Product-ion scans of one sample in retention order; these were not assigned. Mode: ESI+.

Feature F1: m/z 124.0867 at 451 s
[123.963:4];
[124.031:5];
[124.060:16];
[124.087:100]

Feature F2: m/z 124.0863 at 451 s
[115.966:12];
[124.086:100]

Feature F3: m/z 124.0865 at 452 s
[124.053:14];
[124.085:100];
[124.294:5]

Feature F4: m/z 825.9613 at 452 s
[243.893:36];
[245.890:100];
[245.940:40];
[254.930:47];
[336.888:47];
[469.919:56];
[472.379:33];
[523.456:47];
[561.893:41];
[581.925:59];
[692.420:50];
[693.937:68];
[694.939:62];
[695.890:35]

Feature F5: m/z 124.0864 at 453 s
[123.090:8];
[124.053:5];
[124.085:100];
[124.345:3]

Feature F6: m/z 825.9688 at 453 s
[243.895:15];
[246.879:17];
[256.156:17];
[264.923:18];
[269.973:21];
[315.899:14];
[360.900:15];
[429.941:17];
[469.941:14];
[695.940:15];
[731.898:22];
[756.246:17];
[821.999:14];
[825.965:100]

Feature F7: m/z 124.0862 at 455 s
[124.066:15];
[124.088:100]

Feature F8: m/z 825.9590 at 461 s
[193.949:24];
[260.934:35];
[262.968:19];
[274.970:23];
[337.892:31];
[357.900:44];
[358.874:24];
[447.921:22];
[451.950:19];
[476.195:21];
[583.925:31];
[767.481:19];
[822.013:17];
[825.965:100]

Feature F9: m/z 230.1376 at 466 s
[189.130:5];
[230.140:100]

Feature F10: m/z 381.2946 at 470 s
[381.252:7];
[381.299:100];
[381.392:2]

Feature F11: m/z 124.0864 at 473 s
[123.082:7];
[123.094:11];
[123.889:2];
[124.087:100]

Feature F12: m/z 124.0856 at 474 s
[123.079:7];
[124.046:8];
[124.085:100];
[124.140:2]

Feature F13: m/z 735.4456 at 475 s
[87.037:2];
[109.937:2];
[163.106:4];
[219.172:7];
[282.241:2];
[301.193:2];
[324.149:2];
[435.276:2];
[458.257:2];
[545.270:3];
[551.471:2];
[565.517:2];
[732.483:3];
[735.442:100]

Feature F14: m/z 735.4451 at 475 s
[219.170:3];
[220.165:2];
[231.103:2];
[301.143:1];
[325.153:2];
[379.206:2];
[381.289:2];
[538.500:2];
[565.509:2];
[629.069:2];
[631.424:3];
[689.384:2];
[689.421:2];
[735.441:100]

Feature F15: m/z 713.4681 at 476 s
[163.107:33];
[323.142:45];
[323.183:22];
[324.152:19];
[379.210:100];
[471.225:25];
[489.212:42];
[490.216:21];
[527.299:24];
[545.277:44];
[546.272:23];
[583.341:53];
[601.335:56];
[602.346:37]

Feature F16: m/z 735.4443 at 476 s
[195.004:15];
[219.170:9];
[241.080:8];
[271.908:7];
[296.110:9];
[407.119:7];
[478.805:8];
[565.515:9];
[566.548:10];
[732.406:7];
[732.486:8];
[732.532:10];
[732.938:9];
[735.454:100]

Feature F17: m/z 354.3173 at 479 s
[77.004:30];
[95.013:18];
[111.119:17];
[117.074:15];
[145.102:17];
[161.098:18];
[181.071:14];
[186.023:18];
[310.322:15];
[313.291:17];
[331.302:100];
[332.301:22];
[334.305:15];
[349.317:19]

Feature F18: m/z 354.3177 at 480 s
[118.078:12];
[131.092:13];
[138.064:14];
[138.905:10];
[226.955:15];
[251.260:10];
[269.865:18];
[313.304:13];
[314.300:15];
[331.303:100];
[331.921:6];
[332.281:13];
[354.312:87]

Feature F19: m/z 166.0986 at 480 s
[165.113:30];
[166.097:100]

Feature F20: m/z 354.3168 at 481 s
[75.030:12];
[112.064:20];
[161.099:17];
[165.092:25];
[216.926:14];
[231.136:19];
[254.134:22];
[315.173:12];
[331.311:23];
[332.303:25];
[336.309:19];
[349.314:16];
[352.351:14];
[354.316:100]

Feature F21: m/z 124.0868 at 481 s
[123.094:13];
[124.086:100]

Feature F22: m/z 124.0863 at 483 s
[123.090:3];
[124.067:22];
[124.086:100]

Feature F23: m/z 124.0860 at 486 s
[116.970:3];
[124.087:100]

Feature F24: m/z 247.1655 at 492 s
[107.962:6];
[124.085:81];
[165.094:6];
[189.110:11];
[212.990:7];
[247.165:100]

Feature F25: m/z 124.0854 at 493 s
[123.090:15];
[124.085:100];
[124.391:5]

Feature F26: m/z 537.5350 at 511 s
[176.066:6];
[256.257:6];
[281.290:43];
[282.218:10];
[282.280:100];
[283.282:14];
[284.286:6];
[299.298:12];
[301.126:6];
[310.267:7];
[319.847:8];
[497.007:6];
[497.281:8];
[519.513:6]

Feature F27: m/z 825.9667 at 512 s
[245.897:16];
[271.270:21];
[314.923:16];
[420.861:16];
[426.255:16];
[429.889:19];
[465.792:16];
[475.236:22];
[514.913:17];
[545.359:19];
[579.934:14];
[587.531:13];
[697.770:19];
[825.976:100]

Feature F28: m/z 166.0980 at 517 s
[133.975:8];
[166.101:100]

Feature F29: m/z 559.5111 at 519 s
[84.077:13];
[115.103:10];
[343.764:5];
[358.286:10];
[392.090:13];
[394.159:13];
[426.828:8];
[485.373:10];
[516.311:9];
[557.454:11];
[559.518:100]

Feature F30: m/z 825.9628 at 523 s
[236.912:21];
[245.896:34];
[247.927:20];
[266.893:17];
[272.918:27];
[293.208:17];
[381.163:19];
[414.183:19];
[493.140:23];
[581.767:18];
[769.592:18];
[821.954:20];
[822.468:24];
[825.974:100]

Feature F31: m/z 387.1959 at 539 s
[80.949:11];
[177.098:19];
[188.031:16];
[220.861:15];
[255.121:10];
[341.205:17];
[344.212:23];
[387.197:100]

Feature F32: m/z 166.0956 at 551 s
[109.064:10];
[166.096:100]

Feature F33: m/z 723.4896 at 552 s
[383.148:17];
[384.144:12];
[439.199:27];
[440.216:12];
[495.263:54];
[496.269:18];
[551.327:53];
[552.349:13];
[607.383:29];
[608.390:9];
[663.454:100];
[664.456:44];
[665.473:16];
[685.433:53]

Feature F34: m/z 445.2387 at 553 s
[88.048:27];
[107.956:15];
[149.024:38];
[304.980:11];
[384.993:12];
[393.175:13];
[399.233:13];
[443.268:22];
[445.245:100]

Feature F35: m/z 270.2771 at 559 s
[123.041:3];
[270.277:100]

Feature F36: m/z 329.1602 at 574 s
[149.132:72];
[164.032:76];
[195.135:100];
[235.894:96];
[270.279:78];
[271.143:96];
[283.141:22]

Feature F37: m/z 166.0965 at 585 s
[124.084:12];
[166.098:100]

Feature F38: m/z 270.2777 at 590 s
[80.946:6];
[119.944:5];
[270.280:100]

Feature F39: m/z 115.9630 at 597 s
[74.936:15];
[115.962:100]

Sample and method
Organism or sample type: Staphylococcus aureus
Mass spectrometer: maXis
Preparation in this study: Extraction with 50/50 ethyl acetate/methanol, cleanup on Oasis HLB SPE cartridges (30 mg), LC-MS/MS on a maXis instrument.
Clinical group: atopic dermatitis
Extract: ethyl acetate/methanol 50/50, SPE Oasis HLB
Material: bacterial isolate extract
Study: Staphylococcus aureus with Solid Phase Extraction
